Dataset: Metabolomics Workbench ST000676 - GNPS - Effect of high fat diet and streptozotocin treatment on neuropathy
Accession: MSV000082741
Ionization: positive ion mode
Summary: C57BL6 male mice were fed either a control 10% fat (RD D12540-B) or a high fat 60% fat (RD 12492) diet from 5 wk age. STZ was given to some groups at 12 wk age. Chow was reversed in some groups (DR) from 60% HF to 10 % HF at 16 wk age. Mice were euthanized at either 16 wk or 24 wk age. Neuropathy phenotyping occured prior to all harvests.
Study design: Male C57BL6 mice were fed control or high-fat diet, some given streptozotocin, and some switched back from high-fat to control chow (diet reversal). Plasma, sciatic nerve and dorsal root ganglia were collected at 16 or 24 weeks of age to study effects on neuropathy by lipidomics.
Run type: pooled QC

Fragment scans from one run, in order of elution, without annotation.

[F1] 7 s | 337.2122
59.0626:100
279.0945:6
337.2114:68

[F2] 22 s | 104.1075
58.0661:49
59.0739:4
60.0818:66
104.1045:100

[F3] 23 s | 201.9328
100.0761:1
107.0904:2
136.9483:1
142.9900:7
167.1028:4
184.1311:2
201.9315:100

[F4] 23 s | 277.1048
112.8956:100
136.9396:6
277.1046:40

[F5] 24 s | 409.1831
112.8953:15
114.8934:29
136.9395:11
138.9373:3
210.8725:6
212.8693:16
234.9162:5
308.8492:9
310.8476:65
409.1833:100

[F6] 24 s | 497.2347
136.9399:80
218.9425:60
234.9175:43
300.9465:29
316.9211:94
332.8934:19
398.9242:33
414.8945:7
497.2348:100

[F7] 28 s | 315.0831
59.0618:5
136.9426:3
150.9768:3
242.1891:2
255.1121:1
279.2004:1
280.2013:2
298.1234:2
298.2063:2
315.0867:100

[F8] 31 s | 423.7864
112.8922:18
251.0347:53
325.9478:100
379.9278:16
379.9759:32

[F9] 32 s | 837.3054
423.1800:6
423.2334:6
425.1354:100
426.1450:6
437.1924:4
450.1369:4
451.1349:86
453.1685:30
777.0091:4
837.3127:61

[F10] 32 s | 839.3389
425.1372:42
453.1679:100
839.3414:14

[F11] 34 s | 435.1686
119.0856:21
120.0892:21
121.0912:5
135.0803:8
136.0835:8
183.0411:8
229.0025:18
417.2179:12
418.2209:100
435.1675:40

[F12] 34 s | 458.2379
119.0859:32
441.2066:100
441.3267:4
458.2351:27

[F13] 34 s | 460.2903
119.0856:58
135.0795:16
281.1394:13
415.2104:100

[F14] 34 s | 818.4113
119.0858:10
281.1392:5
387.1801:27
404.2078:20
415.2119:100
432.2386:61
818.4138:41

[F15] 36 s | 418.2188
119.0852:27
120.0885:28
121.0934:8
122.0954:2
134.0703:2
135.0827:4
201.1128:3
383.2217:3
401.2124:8
418.2176:100

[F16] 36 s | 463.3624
88.1132:18
376.2598:2
418.2143:1
461.7875:1
463.3663:100

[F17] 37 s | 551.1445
453.1664:100
551.1382:12

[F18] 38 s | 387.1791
105.0702:48
121.0645:9
147.0659:2
175.0151:14
231.0769:3
267.1212:4
275.0682:4
281.1041:2
331.1297:43
387.1848:100

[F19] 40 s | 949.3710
437.1983:3
453.1667:100
475.1518:5
535.1713:50
867.3699:7
889.3486:18
949.3746:57

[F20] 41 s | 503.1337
88.1125:35
89.1152:8
119.0858:2
415.2059:2
416.2179:1
503.1367:100

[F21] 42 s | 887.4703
453.1704:6
473.1505:4
473.2627:100
851.3828:7

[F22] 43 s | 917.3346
453.1667:20
503.1365:100
917.3389:38

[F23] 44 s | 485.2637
71.0614:100
283.1715:5
284.1811:5
453.1612:8
468.1642:5
468.1958:10
483.7353:7

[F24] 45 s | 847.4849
119.0861:14
120.0887:4
135.0804:4
281.1388:8
282.1417:4
415.2130:100
416.2173:100
432.2396:44
433.2437:45

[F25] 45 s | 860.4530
119.0872:7
133.1021:3
415.2135:56
429.2274:100
432.2371:37
445.2507:5
446.2525:79
473.2635:6
474.2601:7
860.4528:83

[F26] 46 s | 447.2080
119.0845:12
120.0882:8
133.1009:10
135.0804:7
331.1254:8
353.1827:10
387.1924:12
391.1491:7
430.2295:90
447.2049:100

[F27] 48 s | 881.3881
453.1665:27
467.1820:100
881.3865:27

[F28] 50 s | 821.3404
407.1419:12
407.1795:57
437.1936:65
453.1661:100
821.3399:18

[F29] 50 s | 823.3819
408.1822:3
409.1744:27
437.1938:100
438.1989:3
439.1994:3
453.1674:8
454.1683:4
455.1640:9
823.3784:76

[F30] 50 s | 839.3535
423.1587:3
424.1599:3
425.1468:51
453.1660:100
454.1719:5
455.1653:12
839.3574:41

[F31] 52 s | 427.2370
59.0631:24
89.0656:1
119.0889:2
133.0861:1
230.2498:5
283.1703:3
284.1835:2
410.3199:15
410.3498:1
427.2367:100

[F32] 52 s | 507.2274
300.2917:5
331.1267:7
377.0898:9
387.2032:4
395.1020:25
433.1492:9
451.1639:100

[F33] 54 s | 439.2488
111.0459:8
119.0852:100
133.0661:17
199.1136:4
229.1233:4
261.1108:70
263.1215:7
277.1093:6
304.1265:4
305.1668:7

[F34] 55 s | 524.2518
331.1312:10
377.0922:4
387.1918:7
395.1010:16
433.1533:6
451.1659:100
507.2276:9
524.2568:19

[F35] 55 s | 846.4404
119.0857:6
281.1396:8
415.2119:100
432.2375:44
846.4437:25

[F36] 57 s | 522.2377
260.9923:5
265.1072:3
337.0248:10
385.1662:4
393.0841:34
449.1501:100
466.1673:4
505.2204:27
522.2452:32

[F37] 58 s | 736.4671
230.2462:45
304.2900:3
304.3101:5
322.2357:2
340.2801:32
423.1679:2
437.1934:9
438.1964:13
676.1157:4
736.4628:100

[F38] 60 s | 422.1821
175.0142:8
211.2051:4
293.0325:17
340.2922:7
349.0951:86
405.1598:100
422.1879:75

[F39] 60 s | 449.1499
133.0615:33
260.9883:8
261.0055:6
315.1070:28
337.0254:69
351.1123:19
393.0843:92
393.1155:8
419.1822:8
449.1469:100

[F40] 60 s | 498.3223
102.1292:39
133.0884:16
186.2220:18
347.1103:24
425.1025:50
438.1859:16
457.1729:17
481.1665:100
481.3777:19
498.3150:86

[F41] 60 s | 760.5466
274.2787:4
304.2983:100
318.2982:20
760.5443:28

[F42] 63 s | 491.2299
59.0629:10
195.1116:2
473.2533:3
491.2308:100

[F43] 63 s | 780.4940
274.2724:100
275.2721:6
780.4933:54

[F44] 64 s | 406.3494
146.1141:1
161.1357:2
188.1152:2
300.2888:12
344.3172:5
371.2218:1
371.2558:1
388.3115:2
389.1895:1
406.3484:100

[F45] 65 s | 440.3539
119.0870:9
120.0859:5
133.0866:5
177.1109:5
229.2241:5
262.1165:7
283.1745:17
423.2301:6
423.3305:47
440.3560:100

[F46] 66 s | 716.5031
274.2730:100
318.3003:97
437.1893:9
438.2048:7

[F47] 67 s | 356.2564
129.0700:7
145.0998:3
189.1258:7
227.0461:36
283.1077:63
303.2274:3
321.2397:9
339.1718:85
339.2518:5
356.2566:100

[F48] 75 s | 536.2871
88.1142:30
105.0694:3
243.0191:2
337.0272:2
393.0857:7
399.1758:2
449.1533:8
449.1885:4
519.2332:35
536.2858:100

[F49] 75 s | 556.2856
257.1374:31
273.1287:7
380.1518:14
397.1460:5
398.1611:11
415.2757:21
471.1584:6
496.1685:4
522.2805:11
556.2900:100

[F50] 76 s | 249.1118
105.0721:10
133.0643:100
231.0993:5
249.1133:49

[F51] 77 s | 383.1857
59.0628:9
133.0632:58
159.0741:6
159.1168:7
231.0992:37
233.1206:12
249.1104:55
301.1400:100
325.2898:13
383.1847:39

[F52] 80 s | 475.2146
59.0639:27
129.0499:1
295.1888:2
376.2959:2
416.2069:5
433.1139:1
440.2546:3
458.2440:2
458.2878:3
475.2151:100

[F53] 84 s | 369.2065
107.0880:3
119.0854:67
133.0663:7
157.0991:4
235.1365:7
268.1607:7
284.2406:4
312.2683:4
327.0736:10
369.2097:100

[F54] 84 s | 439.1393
59.0616:3
133.0646:4
155.1055:1
173.1309:1
227.2012:2
228.2048:2
229.1307:2
319.1802:1
337.2131:1
439.1382:100

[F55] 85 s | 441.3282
59.0622:16
89.0593:7
119.0871:22
133.0851:16
177.1098:19
340.2041:37
348.7203:39
381.0943:5
432.8187:8
441.3273:100

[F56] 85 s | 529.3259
59.0618:7
105.0678:3
301.1470:5
387.2872:5
388.2947:32
409.1814:7
471.1686:7
473.1487:7
512.3234:4
529.3266:100

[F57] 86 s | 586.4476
133.0865:5
177.1065:4
184.0749:4
415.2479:18
461.1173:5
474.2577:5
545.1250:3
569.3874:3
569.4270:26
586.4476:100

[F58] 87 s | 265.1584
105.0744:3
115.0515:3
121.0304:4
129.0717:4
131.0874:16
133.0652:6
149.0218:24
159.0791:49
205.0869:3
265.1569:100

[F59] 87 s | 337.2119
59.0633:90
116.0542:3
159.1155:3
187.1140:7
279.0935:11
337.2148:100

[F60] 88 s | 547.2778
59.0629:8
119.0877:6
184.0740:11
185.0748:3
247.2036:4
403.2226:3
529.3517:5
530.2493:3
530.3749:24
547.2779:100

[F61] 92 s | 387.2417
59.0625:9
267.1630:100
285.1736:16
327.1798:32
327.2280:20
328.3223:5
329.3310:20
331.1275:7
370.3300:7
387.2467:13

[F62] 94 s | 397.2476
59.0638:39
89.0632:3
119.0881:10
133.0644:17
135.0838:6
207.1040:10
247.1325:3
263.1375:3
296.1741:5
397.2468:100

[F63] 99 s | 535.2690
59.0628:100
104.1058:8
475.1995:9
475.2322:8
476.2264:53
477.2242:12
533.5710:5

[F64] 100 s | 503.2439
59.0628:11
105.0710:6
119.0860:5
249.1056:4
383.2014:5
406.3681:3
444.2844:4
460.2442:5
486.2829:4
503.2404:100

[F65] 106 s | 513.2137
250.9840:11
327.1978:5
328.2064:4
457.1514:100
513.2125:65

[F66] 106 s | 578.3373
88.1135:18
102.1287:4
282.2779:23
300.2882:23
435.1694:5
457.2027:37
491.2403:7
518.2538:36
533.3094:3
578.3362:100

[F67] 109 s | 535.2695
59.0631:10
119.0855:1
229.0017:2
249.1144:1
398.2168:1
435.1657:1
475.3030:2
517.2628:1
518.2610:14
535.2665:100

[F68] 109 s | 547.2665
119.0847:21
133.0658:10
279.1432:8
413.1893:21
450.3917:21
467.4071:14
487.1367:5
487.1938:12
488.2645:9
547.2590:100

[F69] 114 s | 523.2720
59.0624:15
104.1080:3
105.1098:2
124.9976:1
184.0740:18
185.0806:3
340.2913:2
446.2809:2
505.3416:10
523.2728:100

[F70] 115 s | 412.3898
59.0624:33
88.1106:2
131.0739:4
163.1138:6
412.3914:100

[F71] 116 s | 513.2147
457.1497:100
513.2108:46

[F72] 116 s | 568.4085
184.0725:10
492.3423:5
510.3537:100
568.4066:16

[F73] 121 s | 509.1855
223.0507:12
367.2854:20
368.2885:100
379.1020:3
380.1065:3
397.0592:8
453.1201:25
492.2221:5
492.3450:5
509.1840:66

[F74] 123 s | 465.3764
213.0544:20
259.0145:19
283.1764:29
292.3020:20
293.3020:100
311.3136:63
391.2831:17
447.3061:64
448.2310:30
465.3766:20

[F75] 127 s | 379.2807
204.0800:17
232.0759:89
235.1762:13
245.2283:15
250.0890:100
287.2321:45
287.2546:12
305.2440:14
361.2758:15
362.2071:16

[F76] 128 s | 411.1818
59.0618:3
105.0677:5
133.0664:54
215.1060:3
243.1081:6
261.1054:7
277.0984:3
296.1772:8
304.6978:7
411.1815:100

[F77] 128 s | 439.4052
89.0605:18
90.0644:3
133.0855:25
134.0895:9
177.1123:5
178.1136:4
195.1219:3
239.1488:100
240.1522:74
422.3559:84

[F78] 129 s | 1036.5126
119.0849:3
397.1979:5
411.1797:3
531.2739:100
548.3010:47
1036.5094:45

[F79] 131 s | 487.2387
151.0526:3
176.9925:1
217.0975:10
235.1094:19
281.0694:13
426.2383:1
431.1716:2
443.2461:2
444.2568:16
487.2345:100

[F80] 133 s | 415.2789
119.0849:6
295.1945:66
313.2004:3
355.2143:14
415.2819:100

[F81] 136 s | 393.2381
59.0632:13
149.0234:5
150.0277:15
295.1951:5
310.1778:10
311.1761:100
332.9562:10
333.1657:35
352.1998:16
376.2778:14

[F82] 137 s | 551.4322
119.0820:12
120.0895:8
184.0731:12
238.1703:8
265.1317:10
295.1926:100
414.1992:8
491.2279:8
534.2927:81
551.4301:85

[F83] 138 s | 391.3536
59.0622:17
113.1334:3
149.0229:100
167.0316:13
235.1505:3
237.1671:4
279.1581:12
331.1544:8
391.3533:54

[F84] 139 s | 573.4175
261.0309:1
261.0469:1
453.1787:17
453.2108:1
513.1212:2
532.1486:1
532.1730:2
573.4169:100

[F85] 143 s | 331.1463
149.0229:7
205.1012:15
220.1250:91
225.0680:8
235.1465:88
236.1175:13
237.1622:9
251.1406:13
314.1473:11
331.1455:100

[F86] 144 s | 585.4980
89.0604:15
133.0859:27
134.0883:7
177.1120:20
178.1162:5
221.1362:5
371.2255:100
372.2303:98
568.4478:34
583.6172:5

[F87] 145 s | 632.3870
88.1159:2
101.1100:4
102.1273:9
327.2321:4
328.2263:3
414.1966:2
518.2687:3
532.2868:3
547.3480:4
632.3854:100

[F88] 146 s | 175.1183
60.0581:8
70.0668:36
98.0607:1
112.0876:2
116.0710:10
130.0980:6
157.1097:4
158.0906:10
175.1169:100

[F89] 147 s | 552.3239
59.0665:7
88.1128:100
235.1491:26
331.1444:23
455.1584:27
476.2155:74
494.2258:9
511.1749:10
534.3884:20
535.2884:25

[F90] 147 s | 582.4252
184.0707:6
219.1678:6
300.2924:10
327.2112:4
506.3597:9
524.3686:100
582.4199:21

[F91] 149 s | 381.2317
289.2548:5
321.2095:100
322.2129:5
381.2316:16

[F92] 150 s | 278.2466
98.9754:10
107.0661:4
149.0245:50
158.0136:21
205.0788:12
205.0976:3
236.1602:5
243.1302:13
243.1599:6
278.2475:100

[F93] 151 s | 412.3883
59.0630:27
134.0679:2
256.2523:1
311.2213:7
371.2261:30
371.2486:2
376.3202:9
376.3284:11
395.3434:11
412.3863:100

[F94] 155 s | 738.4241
102.0926:2
102.1291:11
393.0905:1
525.1774:2
581.2460:3
637.3080:14
738.4176:100

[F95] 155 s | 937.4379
219.1733:3
301.1411:31
583.3896:6
584.3890:3
637.3043:10
638.3124:5
659.2860:86
937.4377:100

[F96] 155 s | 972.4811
581.2408:16
637.3057:100
638.3123:4
654.3340:33
972.4802:30

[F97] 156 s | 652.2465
525.1785:4
581.2346:8
635.2858:100
635.3466:10
637.3084:28
643.3123:4

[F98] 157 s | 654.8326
337.0224:6
393.0856:6
469.1166:3
525.1790:17
581.2418:59
582.2439:8
637.3033:100
638.3091:28

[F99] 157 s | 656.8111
527.1823:8
581.2370:11
582.2455:9
583.2473:39
637.3020:39
638.3080:4
639.3093:100
640.3124:7
654.3308:6
656.8085:17

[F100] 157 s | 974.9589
581.2361:16
637.3021:100
638.3092:9
639.3101:6
640.3100:3
654.3257:19
655.3354:3
659.2840:72
974.9561:74
